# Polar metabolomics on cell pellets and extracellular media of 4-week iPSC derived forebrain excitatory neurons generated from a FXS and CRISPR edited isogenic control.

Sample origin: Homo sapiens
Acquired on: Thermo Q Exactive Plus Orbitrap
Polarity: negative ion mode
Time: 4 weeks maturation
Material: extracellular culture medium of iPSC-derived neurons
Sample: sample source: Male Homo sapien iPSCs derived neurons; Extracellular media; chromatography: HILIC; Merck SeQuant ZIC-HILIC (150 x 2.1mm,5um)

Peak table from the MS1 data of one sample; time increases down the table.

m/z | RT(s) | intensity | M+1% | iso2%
187.081 | 296 | 2.1e5 | - | -
155.045 | 296 | 2.0e5 | - | -
153.066 | 296 | 2.0e5 | - | -
231.088 | 296 | 1.9e5 | - | -
124.039 | 296 | 1.9e5 | - | -
168.077 | 296 | 1.5e5 | - | -
135.970 | 296 | 1.3e5 | - | -
245.079 | 296 | 1.2e5 | - | -
245.116 | 296 | 1.1e5 | - | -
239.060 | 296 | 8.7e4 | - | -
321.122 | 296 | 8.5e4 | - | -
267.066 | 297 | 6.0e5 | - | -
135.044 | 297 | 3.4e5 | - | -
133.065 | 297 | 1.3e5 | - | -
251.106 | 298 | 3.2e5 | 7 | 4
132.044 | 298 | 2.8e5 | - | -
292.141 | 298 | 2.2e5 | - | -
158.081 | 298 | 1.3e5 | - | -
322.092 | 300 | 2.6e5 | 9 | -
214.109 | 300 | 1.9e5 | - | -
131.060 | 300 | 1.4e5 | - | -
170.071 | 300 | 1.2e5 | - | -
103.029 | 300 | 9.6e4 | - | -
279.100 | 300 | 9.6e4 | - | -
91.039 | 301 | 3.0e5 | - | -
97.003 | 301 | 2.7e5 | - | -
153.030 | 301 | 2.3e5 | - | -
350.028 | 301 | 1.5e5 | 7 | -
176.093 | 301 | 1.4e5 | - | -
190.081 | 301 | 1.4e5 | - | -
259.095 | 301 | 1.4e5 | - | -
127.014 | 301 | 1.3e5 | - | -
217.109 | 301 | 1.2e5 | - | -
145.059 | 301 | 1.1e5 | - | -
276.101 | 301 | 1.1e5 | - | -
110.071 | 301 | 9.2e4 | - | -
298.106 | 301 | 8.4e4 | - | -
76.987 | 303 | 4.4e5 | - | -
84.019 | 303 | 2.9e5 | - | -
116.034 | 303 | 2.3e5 | - | -
146.024 | 303 | 2.2e5 | - | -
106.036 | 303 | 2.1e5 | - | -
137.054 | 303 | 1.9e5 | - | -
85.039 | 303 | 1.3e5 | - | -
123.044 | 303 | 1.0e5 | - | -
288.986 | 303 | 5.5e5 | - | -
270.976 | 304 | 6.5e5 | - | -
192.997 | 304 | 1.7e5 | - | -
139.061 | 304 | 1.3e5 | - | -
126.055 | 304 | 1.3e5 | - | -
195.052 | 304 | 1.0e5 | - | -
87.007 | 306 | 7.7e5 | - | -
117.020 | 306 | 7.0e5 | - | -
120.019 | 306 | 6.7e5 | - | -
191.057 | 306 | 6.3e5 | - | -
94.003 | 306 | 5.9e5 | - | -
147.030 | 306 | 5.4e5 | - | -
165.077 | 306 | 5.1e5 | - | -
164.082 | 306 | 5.1e5 | - | -
179.057 | 306 | 4.7e5 | - | -
178.061 | 306 | 4.7e5 | - | -
160.062 | 306 | 4.5e5 | - | -
143.035 | 306 | 4.1e5 | - | -
98.035 | 306 | 4.0e5 | - | -
137.046 | 306 | 3.6e5 | - | -
251.071 | 306 | 3.3e5 | 25 | 3
100.998 | 306 | 3.1e5 | - | -
115.014 | 306 | 3.1e5 | - | -
154.061 | 306 | 3.1e5 | - | -
144.019 | 306 | 2.8e5 | - | -
201.089 | 306 | 2.8e5 | - | -
79.029 | 306 | 2.8e5 | - | -
267.100 | 306 | 2.8e5 | - | -
230.068 | 306 | 2.8e5 | - | -
269.979 | 306 | 2.4e5 | - | -
119.035 | 306 | 2.4e5 | - | -
264.101 | 306 | 2.3e5 | - | -
126.030 | 306 | 2.2e5 | - | -
178.073 | 306 | 2.0e5 | - | -
167.057 | 306 | 2.0e5 | - | -
258.100 | 306 | 2.0e5 | - | -
242.068 | 306 | 1.8e5 | - | -
206.068 | 306 | 1.7e5 | - | -
180.041 | 306 | 1.7e5 | - | -
115.020 | 306 | 1.7e5 | - | -
268.096 | 306 | 1.7e5 | - | -
174.030 | 306 | 1.6e5 | - | -
119.048 | 306 | 1.6e5 | - | -
209.067 | 306 | 1.6e5 | - | -
92.013 | 306 | 1.6e5 | - | -
215.105 | 306 | 1.6e5 | - | -
96.044 | 306 | 1.5e5 | - | -
287.990 | 306 | 1.5e5 | - | -
257.079 | 306 | 1.4e5 | - | -
221.012 | 306 | 1.4e5 | - | -
192.088 | 306 | 1.3e5 | - | -
283.095 | 306 | 1.3e5 | - | -
227.093 | 306 | 1.2e5 | - | -
250.085 | 306 | 1.2e5 | - | -
256.121 | 306 | 1.2e5 | - | -
